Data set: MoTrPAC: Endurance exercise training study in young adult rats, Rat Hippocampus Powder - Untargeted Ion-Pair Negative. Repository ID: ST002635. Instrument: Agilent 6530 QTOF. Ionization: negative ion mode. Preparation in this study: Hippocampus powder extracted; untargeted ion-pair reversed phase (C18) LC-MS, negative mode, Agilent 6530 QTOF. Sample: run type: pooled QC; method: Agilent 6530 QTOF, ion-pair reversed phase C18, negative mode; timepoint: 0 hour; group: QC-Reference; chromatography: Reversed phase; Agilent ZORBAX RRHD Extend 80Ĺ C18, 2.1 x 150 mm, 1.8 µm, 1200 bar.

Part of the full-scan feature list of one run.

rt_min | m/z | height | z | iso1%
13.02 | 691.047 | 1.0e3 | - | -
13.02 | 938.137 | 9.1e2 | - | -
13.02 | 795.035 | 8.0e2 | - | -
13.02 | 867.032 | 7.8e2 | - | -
13.02 | 579.047 | 7.0e2 | - | -
13.02 | 879.034 | 7.0e2 | - | -
13.02 | 812.026 | 6.7e2 | - | -
13.02 | 710.033 | 6.1e2 | - | -
13.02 | 704.062 | 6.0e2 | - | -
13.04 | 803.056 | 1.1e3 | - | -
13.04 | 607.054 | 1.1e3 | - | -
13.04 | 733.048 | 1.1e3 | - | -
13.04 | 667.044 | 8.3e2 | - | -
13.04 | 615.036 | 7.6e2 | - | -
13.04 | 652.037 | 6.1e2 | - | -
13.05 | 865.065 | 1.0e3 | - | -
13.05 | 631.034 | 7.8e2 | - | -
13.05 | 885.040 | 7.5e2 | - | -
13.07 | 729.047 | 1.2e3 | - | -
13.07 | 755.046 | 1.1e3 | - | -
13.07 | 591.035 | 1.0e3 | - | -
13.07 | 839.049 | 8.9e2 | - | -
13.07 | 911.039 | 8.3e2 | - | -
13.07 | 617.034 | 8.0e2 | - | -
13.07 | 553.046 | 7.7e2 | - | -
13.07 | 891.045 | 7.2e2 | - | -
13.07 | 805.031 | 7.2e2 | - | -
13.09 | 703.052 | 1.2e3 | - | -
13.09 | 737.046 | 1.1e3 | - | -
13.09 | 819.036 | 1.1e3 | - | -
13.09 | 542.333 | 7.2e2 | - | -
13.10 | 743.036 | 1.3e3 | - | -
13.10 | 895.042 | 1.1e3 | - | -
13.10 | 385.271 | 1.0e3 | - | -
13.10 | 849.057 | 1.0e3 | - | -
13.10 | 682.044 | 8.6e2 | - | -
13.10 | 565.041 | 7.3e2 | - | -
13.10 | 581.029 | 6.8e2 | - | -
13.10 | 937.046 | 6.4e2 | - | -
13.10 | 589.986 | 5.8e2 | - | -
13.12 | 669.030 | 1.4e3 | - | -
13.12 | 401.338 | 1.2e3 | - | -
13.12 | 472.004 | 1.2e3 | - | -
13.12 | 875.045 | 1.2e3 | - | -
13.12 | 837.031 | 1.1e3 | - | -
13.12 | 917.044 | 9.4e2 | - | -
13.12 | 905.044 | 8.3e2 | - | -
13.12 | 834.044 | 7.7e2 | - | -
13.12 | 706.046 | 7.6e2 | - | -
13.12 | 251.096 | 7.3e2 | - | -
13.14 | 713.026 | 1.5e3 | - | -
13.14 | 645.031 | 1.4e3 | - | -
13.14 | 681.054 | 1.1e3 | - | -
13.14 | 565.024 | 8.2e2 | - | -
13.14 | 720.057 | 7.6e2 | - | -
13.14 | 901.044 | 6.7e2 | - | -
13.14 | 607.026 | 6.7e2 | - | -
13.14 | 730.028 | 6.6e2 | - | -
13.14 | 650.024 | 6.1e2 | - | -
13.15 | 378.153 | 2.0e3 | - | -
13.15 | 781.033 | 1.4e3 | - | -
13.15 | 375.180 | 1.3e3 | - | -
13.15 | 629.045 | 1.3e3 | - | -
13.15 | 711.039 | 1.2e3 | - | -
13.15 | 943.042 | 1.1e3 | - | -
13.15 | 601.035 | 1.1e3 | - | -
13.15 | 742.038 | 9.1e2 | - | -
13.15 | 457.183 | 8.8e2 | - | -
13.15 | 815.048 | 8.7e2 | - | -
13.15 | 542.162 | 7.5e2 | - | -
13.15 | 712.029 | 7.4e2 | - | -
13.15 | 463.131 | 7.1e2 | - | -
13.15 | 467.296 | 6.9e2 | - | -
13.15 | 624.049 | 6.3e2 | - | -
13.17 | 356.172 | 1.8e3 | - | -
13.17 | 677.031 | 1.6e3 | - | -
13.17 | 627.034 | 1.3e3 | 1 | 49
13.17 | 655.043 | 1.2e3 | - | -
13.17 | 293.176 | 1.1e3 | - | -
13.17 | 609.031 | 1.1e3 | - | -
13.17 | 941.053 | 9.9e2 | - | -
13.17 | 804.050 | 6.8e2 | - | -
13.19 | 793.038 | 1.3e3 | - | -
13.19 | 677.042 | 1.2e3 | - | -
13.19 | 715.028 | 1.2e3 | - | -
13.19 | 589.039 | 1.1e3 | - | -
13.19 | 771.045 | 1.1e3 | - | -
13.19 | 823.036 | 1.1e3 | - | -
13.19 | 581.024 | 8.9e2 | - | -
13.19 | 704.036 | 7.8e2 | - | -
13.19 | 862.049 | 7.6e2 | - | -
13.19 | 826.034 | 6.8e2 | - | -
13.20 | 643.034 | 1.6e3 | - | -
13.20 | 707.046 | 1.6e3 | - | -
13.20 | 835.035 | 1.2e3 | - | -
13.20 | 681.038 | 1.1e3 | - | -
13.20 | 608.041 | 1.0e3 | - | -
13.20 | 897.025 | 8.9e2 | 1 | 56
13.22 | 705.045 | 1.5e3 | - | -
13.22 | 841.029 | 1.4e3 | - | -
